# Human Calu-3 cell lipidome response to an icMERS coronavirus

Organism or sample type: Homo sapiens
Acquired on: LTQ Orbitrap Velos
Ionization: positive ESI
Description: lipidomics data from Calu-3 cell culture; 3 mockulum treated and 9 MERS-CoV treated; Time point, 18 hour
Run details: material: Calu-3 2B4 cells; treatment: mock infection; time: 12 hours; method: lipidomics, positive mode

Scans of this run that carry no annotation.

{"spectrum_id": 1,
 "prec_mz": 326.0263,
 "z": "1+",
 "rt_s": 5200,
 "x": [223.9785,224.9791,266.0060,266.9895],
 "intensity": [7,34,42,100]}

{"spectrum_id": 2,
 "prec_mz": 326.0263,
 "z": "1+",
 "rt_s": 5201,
 "x": [181.1209,193.1465,241.0072,252.1852,263.2041,265.1245,266.0199,267.1158,268.1136,307.2289,308.2414,309.2000],
 "intensity": [4,5,6,6,5,8,100,29,7,21,37,17]}

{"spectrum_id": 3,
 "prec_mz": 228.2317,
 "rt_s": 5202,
 "x": [88.0742,100.0626,111.1245,112.1153,114.1037,116.0954,124.1560,126.0942,127.1532,128.0227,130.1382,153.1156,154.0086,167.8829,168.8411,170.0887,171.0636,172.0632,175.1879,182.0862,185.0755,186.0363,186.9936,187.8455,192.1281,193.1527,210.1277,211.0844],
 "intensity": [15,7,8,6,5,7,8,19,6,82,5,12,11,86,9,28,8,5,10,16,4,44,31,6,13,17,100,64]}

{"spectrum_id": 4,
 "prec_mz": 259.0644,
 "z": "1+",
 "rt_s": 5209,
 "x": [160.1762,175.2279,177.0748,197.1439,198.9517,200.0264,201.0778,203.2206,216.8912,229.0999,240.0614,241.1453,242.1398],
 "intensity": [6,4,20,4,13,13,6,10,100,5,8,44,7]}

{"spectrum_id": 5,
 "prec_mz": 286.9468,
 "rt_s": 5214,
 "x": [104.9922,177.0676],
 "intensity": [100,13]}

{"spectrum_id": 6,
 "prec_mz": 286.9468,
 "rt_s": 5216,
 "x": [104.9583,147.1232,177.0751,185.1640,189.0837,205.0028,213.2549,226.1164,227.0886,228.0352,228.9689,241.1646,243.1431,244.0510,245.0849,250.1535,251.1739,268.2683,269.1628,270.2875],
 "intensity": [100,5,16,4,5,28,5,11,38,7,20,11,10,10,12,4,5,34,52,14]}

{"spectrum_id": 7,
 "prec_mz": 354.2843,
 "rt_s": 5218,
 "x": [102.9984,175.0408,269.0549,294.2332,296.1502,336.2895,337.2159],
 "intensity": [100,61,6,5,4,24,34]}

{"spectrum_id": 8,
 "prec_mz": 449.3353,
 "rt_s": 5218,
 "x": [149.0235,150.0269,157.8875,176.1408,179.0269,200.0378,214.1901,227.0454,238.8138,361.8976,367.0433,367.1852,386.6516,414.3166,420.1888,431.3919],
 "intensity": [79,73,38,41,100,45,39,47,40,42,42,52,42,36,43,77]}

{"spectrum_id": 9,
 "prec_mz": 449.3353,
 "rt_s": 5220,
 "x": [99.1042,141.0915,142.0540,285.0093,289.2770,290.1883,291.2066,308.3020,309.1847,333.3172,347.3207,361.3687,364.3182,365.1735,367.2328,387.3634,389.2706,390.2121,391.1422,392.1248,403.4894,405.3785,406.4243,407.4083,413.4713,431.3514,432.3249,433.1550],
 "intensity": [9,18,18,6,6,21,20,9,10,9,8,12,6,9,18,7,39,10,29,6,6,6,6,7,13,100,21,8]}

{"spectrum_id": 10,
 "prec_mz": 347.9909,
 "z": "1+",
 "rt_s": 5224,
 "x": [123.1406,164.1887,174.1334,178.1178,205.2152,215.2570,229.1706,233.1921,237.1394,263.0273,266.3027,267.0583,277.9567,285.0346,286.2414,287.2328,288.2820,290.1482,291.7278,303.2871,304.1731,305.2288,311.2350,313.1560,320.2631,329.4047,330.2646,331.3104],
 "intensity": [5,6,7,9,6,6,5,5,6,18,6,6,8,8,7,9,33,16,6,10,8,7,5,6,5,27,100,37]}

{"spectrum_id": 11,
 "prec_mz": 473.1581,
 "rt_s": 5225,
 "x": [103.0754,104.9920,116.9676,195.0363,197.0793,213.0052,217.0166,227.0405,237.0831,253.1416,296.9411,361.1562,417.2194,424.8016],
 "intensity": [11,7,8,77,5,5,5,6,57,5,7,34,100,5]}

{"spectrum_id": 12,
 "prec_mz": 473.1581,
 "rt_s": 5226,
 "x": [194.9566,210.9893,236.9940,287.0322,311.3122,357.1483,388.0177,391.1013,411.3999,413.3365,415.1925,417.2303,429.1872,454.4803,455.4862,456.3332],
 "intensity": [7,4,100,5,5,5,6,9,5,16,9,81,4,5,26,10]}

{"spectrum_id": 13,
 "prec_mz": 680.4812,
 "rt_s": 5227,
 "x": [392.2231,506.8754,511.2678,513.2588,530.1735,563.5563,565.6379,568.5040,575.4587,595.2646,596.2335,598.1208,599.1306,603.5018,608.5524,618.6454,619.9449,620.5815,621.3314,622.6622,623.4904,624.3923,636.6531,644.4833,645.6807,649.6927,662.5669,663.5474],
 "intensity": [8,16,9,8,8,8,8,9,10,38,18,20,16,8,9,14,22,45,20,49,20,49,10,16,19,8,100,74]}

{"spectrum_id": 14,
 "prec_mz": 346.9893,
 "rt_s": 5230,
 "x": [150.9931,161.0344,177.0326,186.9509,195.1171,203.1465,205.2094,207.1357,209.0870,223.0356,231.1693,241.2041,249.1075,261.1423,264.8999,273.1040,285.1671,287.0161,288.0806,289.0579,291.3269,301.3485,303.0078,305.0505,319.3039,328.2603,329.2694,330.2384],
 "intensity": [12,8,12,10,6,7,7,6,10,7,9,13,6,6,13,17,9,47,7,19,11,6,7,14,9,18,100,22]}

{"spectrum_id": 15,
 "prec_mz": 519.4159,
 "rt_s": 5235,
 "x": [283.2060,309.2723,325.3106,331.3582,355.1894,371.2742,379.3675,387.3466,389.3554,403.4461,431.4484,434.0053,435.1913,437.1864,438.0754,445.3141,457.3423,459.4012,460.4143,461.3501,473.3320,474.8728,475.5326,477.2189,483.3664,501.4558,502.4630,511.1844],
 "intensity": [7,5,5,5,7,8,5,5,7,5,9,15,16,17,7,22,13,29,8,29,6,9,12,6,7,100,21,5]}

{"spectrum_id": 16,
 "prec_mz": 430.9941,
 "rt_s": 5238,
 "x": [98.9840,104.9923,208.9533,210.9499,311.2947,312.2985,316.9276,343.0208],
 "intensity": [100,45,20,12,82,21,8,5]}

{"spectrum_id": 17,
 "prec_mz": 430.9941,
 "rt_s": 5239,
 "x": [104.9483,198.0228,208.9934,210.8721,237.0647,289.2391,311.2611,312.2834,313.1692,314.9152,317.2567,318.9337,320.9023,329.3205,341.1836,343.0945,346.2975,348.9805,357.2317,370.3216,371.2105,373.1372,387.3129,388.3965,395.3828,412.4149,413.2757,414.1410],
 "intensity": [23,6,15,6,26,9,82,15,6,8,8,41,100,8,7,12,24,47,9,12,32,25,9,6,10,26,76,11]}

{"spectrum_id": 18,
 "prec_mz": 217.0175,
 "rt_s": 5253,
 "x": [115.0174,154.9847,157.0007,161.0881,173.0245,175.0211,175.9985,189.0526,199.0865],
 "intensity": [7,31,100,4,31,11,5,5,36]}

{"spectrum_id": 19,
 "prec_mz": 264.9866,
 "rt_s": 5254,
 "x": [221.9930,222.9770,223.9784,247.2425,264.9872],
 "intensity": [8,100,27,7,79]}

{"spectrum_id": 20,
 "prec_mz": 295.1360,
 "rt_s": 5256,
 "x": [100.0674,112.0869,123.0400,138.0010,149.1334,162.0015,179.0269,180.9168,207.0987,213.0098,221.1147,235.1305,237.0583,237.1098,277.1370,277.1634,277.2066],
 "intensity": [19,16,23,44,23,23,100,21,72,32,26,38,23,39,40,25,66]}

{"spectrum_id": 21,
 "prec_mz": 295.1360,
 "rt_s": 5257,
 "x": [123.0024,137.0378,149.0898,159.0751,177.0371,179.0613,193.0992,207.0414,211.1041,212.9360,221.2312,235.0012,237.0377,238.1528,249.1624,252.1340,253.1085,259.2827,267.0564,277.1580,278.1651],
 "intensity": [5,5,4,4,6,8,5,15,5,4,12,32,17,4,12,8,11,14,5,100,13]}

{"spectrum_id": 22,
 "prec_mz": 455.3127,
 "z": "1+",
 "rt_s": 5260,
 "x": [209.1383,255.2323,267.1875,283.1903,307.3093,309.2035,315.2069,323.2965,325.2703,329.2021,359.1104,367.2499,370.1793,371.2475,373.1008,377.3059,381.3849,395.2607,396.3871,397.2591,399.2595,412.3510,413.4060,419.4758,423.4862,425.3264,437.3903,438.4265],
 "intensity": [12,8,9,10,9,7,17,20,21,24,19,27,14,35,43,8,18,49,10,27,7,7,9,13,7,7,100,23]}

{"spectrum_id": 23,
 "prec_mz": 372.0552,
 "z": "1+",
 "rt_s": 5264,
 "x": [283.3444,287.0412,290.0174,291.0030,313.9967,315.1073,354.3367,355.2940],
 "intensity": [4,6,5,6,100,11,8,6]}

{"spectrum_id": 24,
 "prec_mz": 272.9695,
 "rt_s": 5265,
 "x": [104.9935,106.0887,113.9028,130.8479,141.8411,166.7963,172.0353,181.8255,197.7987,222.0433,236.9636,239.2922,255.1724,262.7386,266.8804,272.9707],
 "intensity": [43,44,48,47,48,48,42,44,36,46,47,37,82,47,44,100]}

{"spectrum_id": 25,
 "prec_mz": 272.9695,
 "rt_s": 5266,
 "x": [109.0354,123.1248,151.0897,175.2032,177.1391,187.1423,188.0170,191.0399,198.1685,199.1160,204.1871,211.2111,213.0956,214.0215,215.1035,216.1700,227.1567,228.2033,229.0278,230.0693,231.1592,237.1787,241.2394,242.2531,254.2365,255.2031,256.0691,257.0438],
 "intensity": [14,5,5,6,16,13,17,46,4,15,6,6,42,6,6,5,24,6,9,7,36,8,8,6,10,100,42,6]}

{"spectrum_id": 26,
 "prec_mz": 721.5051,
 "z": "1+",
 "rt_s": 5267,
 "x": [177.1553,184.0736,185.0767,190.1599,205.9604,298.7077,391.4585,400.9957,457.8945,651.7560,714.7688,714.8588],
 "intensity": [7,100,7,6,7,6,6,15,6,5,5,5]}

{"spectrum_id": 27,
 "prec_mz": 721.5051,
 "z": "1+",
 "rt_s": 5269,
 "x": [184.0147,367.2991,397.3629,469.4384,485.4667,533.2960,537.5650,575.5740,580.7349,588.9550,591.4369,593.5084,597.7307,605.3276,633.6151,636.2281,637.1239,639.5867,661.0336,661.6368,662.6640,663.6251,677.6853,685.6536,686.7410,702.8196,703.7020,704.7211],
 "intensity": [23,9,8,15,19,11,9,15,8,8,12,8,10,13,8,22,19,14,32,39,12,38,8,20,12,33,100,14]}

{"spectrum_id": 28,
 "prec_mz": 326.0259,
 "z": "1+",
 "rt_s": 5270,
 "x": [123.0709,193.1215,238.2415,241.1170,252.2156,253.2510,265.1371,266.0337,267.0003,268.1246,280.3076,284.1396,290.3203,307.3001,308.3486,309.3068],
 "intensity": [5,4,4,7,5,5,11,100,40,6,6,7,5,33,42,11]}

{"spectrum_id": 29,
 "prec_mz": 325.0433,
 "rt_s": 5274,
 "x": [123.0922,137.1356,139.0788,181.0654,193.0036,223.1708,233.2078,237.0988,243.0645,247.1628,251.1415,264.9600,265.9567,267.1045,279.2589,282.3041,283.3067,289.3022,306.2339,307.2397,308.3008],
 "intensity": [4,6,4,7,8,6,5,6,10,4,10,100,33,32,8,6,8,12,13,70,8]}

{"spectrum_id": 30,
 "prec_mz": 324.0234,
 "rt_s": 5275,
 "x": [108.9654,179.0188,180.0332,209.0671,212.0806,235.1388,237.1785,238.0154,239.0662,241.8372,261.1426,262.2166,263.2671,264.0877,264.9772,266.0544,267.1433,277.2992,279.2552,280.2188,281.1903,282.2401,289.3138,292.9333,296.3184,305.3264,306.2123,307.2213],
 "intensity": [6,14,12,7,7,8,7,11,29,6,10,6,30,79,68,29,8,6,8,9,6,20,10,6,8,70,100,37]}

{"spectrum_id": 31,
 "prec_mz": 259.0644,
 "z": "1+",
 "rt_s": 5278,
 "x": [95.1226,121.9849,123.0341,124.1637,137.0185,145.1767,149.1600,156.9766,159.1296,174.0040,175.0891,177.1217,195.2231,197.1017,199.0685,201.1463,203.1621,215.1548,216.1646,217.0357,218.1311,230.9988,240.1728,241.2054,242.2638],
 "intensity": [4,7,6,4,7,5,4,46,10,12,7,17,4,5,15,18,5,11,13,100,5,10,21,77,23]}

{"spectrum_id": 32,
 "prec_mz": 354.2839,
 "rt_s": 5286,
 "x": [102.9995,175.0498,267.1455,269.0346,294.3018,295.2444,296.2343,336.2777,337.2721],
 "intensity": [100,64,4,4,7,4,5,24,26]}

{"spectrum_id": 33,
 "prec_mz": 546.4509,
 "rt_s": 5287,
 "x": [355.2203,403.2361,447.2867,458.3264,459.2021,461.1616,474.8225,485.4441,486.2506,487.3110,488.3160,489.1863,502.4783,503.4444,504.3171,528.3600,529.4587],
 "intensity": [5,5,31,5,6,14,7,5,17,10,20,5,10,5,5,49,100]}

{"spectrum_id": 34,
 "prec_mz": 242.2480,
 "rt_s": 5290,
 "x": [161.0295,181.0547,181.9846,183.0158,183.9289,196.1462,200.0985,201.0948,206.2061,224.1083,225.1230],
 "intensity": [4,10,100,69,26,5,12,4,4,32,22]}

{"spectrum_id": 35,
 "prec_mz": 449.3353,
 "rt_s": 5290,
 "x": [142.1307,142.9384,149.0247,150.0281,224.9782,251.1265,283.7515,387.3052,389.2296,431.8718],
 "intensity": [67,58,100,95,73,70,57,63,81,66]}

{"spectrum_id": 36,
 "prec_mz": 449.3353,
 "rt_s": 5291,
 "x": [85.0788,86.0930,141.0012,142.1350,151.0825,279.2742,281.2201,289.1606,290.2470,291.1978,295.1892,308.2696,309.2261,319.2565,347.2358,365.1568,367.2330,389.1650,390.0908,391.2160,392.4252,405.2992,406.3177,407.4185,419.3922,430.7523,431.4000,432.3286],
 "intensity": [12,6,21,14,5,7,5,8,22,22,6,9,13,5,8,11,21,48,8,17,10,11,9,7,6,16,100,27]}

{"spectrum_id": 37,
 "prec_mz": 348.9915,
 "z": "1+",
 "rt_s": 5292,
 "x": [95.0858,104.9922,142.9392,184.0076,184.9860,248.9646,271.2383,288.9841,329.3279,331.1835,331.2596,341.8980,341.9200],
 "intensity": [28,50,14,14,100,16,15,49,13,18,14,11,12]}

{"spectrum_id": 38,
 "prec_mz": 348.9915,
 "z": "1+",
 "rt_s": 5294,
 "x": [123.0678,149.0407,151.0753,186.9923,191.0650,195.0551,203.1515,233.0626,237.2189,242.9869,251.1343,261.2558,265.2424,267.0109,285.1913,289.2032,290.3332,291.1967,303.2792,305.0571,307.1172,313.2552,331.3404,332.2977,340.2081],
 "intensity": [7,5,4,10,5,6,5,5,5,6,6,6,7,26,5,30,9,11,13,4,11,13,100,5,8]}

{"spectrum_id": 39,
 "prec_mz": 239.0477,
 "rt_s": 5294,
 "x": [116.9681,117.9713,138.0006,162.0006,179.0271,180.9951,182.1542,195.0364,196.0398,197.0410,221.2016,222.1857],
 "intensity": [44,17,35,19,54,24,11,39,100,63,4,5]}

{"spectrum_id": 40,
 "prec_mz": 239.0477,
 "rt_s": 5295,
 "x": [124.1115,132.9736,138.0974,163.9775,177.1326,178.9734,181.0915,182.1519,193.1003,194.9345,195.9966,196.9961,203.2307,220.1003,221.1135,222.2101],
 "intensity": [5,9,6,4,6,100,8,12,7,43,98,55,5,5,52,9]}

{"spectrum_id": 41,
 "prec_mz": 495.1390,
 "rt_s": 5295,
 "x": [259.0649,383.1411,439.2034],
 "intensity": [100,10,40]}

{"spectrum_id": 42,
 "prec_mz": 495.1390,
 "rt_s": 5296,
 "x": [259.0038,383.0843,413.2821,435.2825,439.2202,477.3794],
 "intensity": [100,5,9,13,84,23]}

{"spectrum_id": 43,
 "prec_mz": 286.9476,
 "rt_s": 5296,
 "x": [104.9923,177.0677],
 "intensity": [100,17]}

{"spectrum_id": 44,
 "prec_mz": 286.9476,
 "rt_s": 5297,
 "x": [104.9149,177.0259,186.1251,204.9695,224.9846,226.2003,227.0699,228.9206,230.0446,231.1367,241.1927,243.1762,244.1182,245.0701,251.1933,252.0165,269.2423,270.1442],
 "intensity": [100,9,5,16,6,7,20,22,4,5,9,5,8,12,4,4,44,14]}

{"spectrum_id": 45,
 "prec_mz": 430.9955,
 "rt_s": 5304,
 "x": [98.9840,104.9922,184.9857,195.0009,208.9534,210.9504,311.2950,312.3003,343.0109,346.6954],
 "intensity": [100,82,5,5,53,22,70,13,7,6]}

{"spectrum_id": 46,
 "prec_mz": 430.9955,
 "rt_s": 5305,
 "x": [104.9197,209.0333,211.0392,237.0815,259.0583,269.2246,291.2926,312.3769,318.9500,320.8910,325.1521,341.1145,343.1697,345.3425,346.0960,349.0591,371.0460,373.2506,375.1807,385.3893,387.2462,388.6822,396.3316,403.3389,412.3708,413.2807,414.2765,422.1519],
 "intensity": [20,9,7,18,5,5,5,22,49,100,7,5,23,7,12,49,43,26,10,6,14,5,5,8,26,53,13,5]}

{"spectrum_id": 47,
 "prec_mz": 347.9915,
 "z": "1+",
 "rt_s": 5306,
 "x": [122.9736,153.0675,178.1226,181.0794,186.9082,189.8000,202.1907,207.0426,236.2435,244.1600,247.1034,259.1155,260.2060,261.2230,263.0034,273.2088,288.1267,289.2273,290.0529,291.0181,301.3722,302.1792,304.1108,306.1362,312.2658,329.2433,330.3467,331.2841],
 "intensity": [7,7,12,11,7,8,7,9,11,7,6,14,9,14,31,8,39,8,21,10,8,8,32,16,17,43,100,34]}

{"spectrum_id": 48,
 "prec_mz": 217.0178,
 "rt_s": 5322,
 "x": [111.1040,134.9125,147.0720,155.0690,157.1273,158.0150,173.0763,173.7895,175.1186,176.0966,189.1939,198.1808,199.1194,200.1339],
 "intensity": [5,4,5,45,100,9,46,11,9,11,8,11,51,15]}

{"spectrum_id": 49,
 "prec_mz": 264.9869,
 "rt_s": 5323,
 "x": [221.9928,222.9769,223.9784,247.2427,264.9871],
 "intensity": [7,100,28,7,80]}

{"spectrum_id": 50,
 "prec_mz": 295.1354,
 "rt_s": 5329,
 "x": [123.0912,149.0930,179.0724,207.1157,233.2176,235.1565,237.1840,249.2221,251.1473,252.1305,253.1061,259.1501,277.1768,278.2542],
 "intensity": [8,4,5,7,6,26,22,7,5,4,12,12,100,14]}

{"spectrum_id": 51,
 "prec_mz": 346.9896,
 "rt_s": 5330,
 "x": [90.0371,98.9602,99.0451,104.9921,116.9472,162.9977,264.1714,285.1766,286.9837,287.1537,308.1564,329.1711],
 "intensity": [18,16,18,100,18,18,17,29,41,20,18,29]}
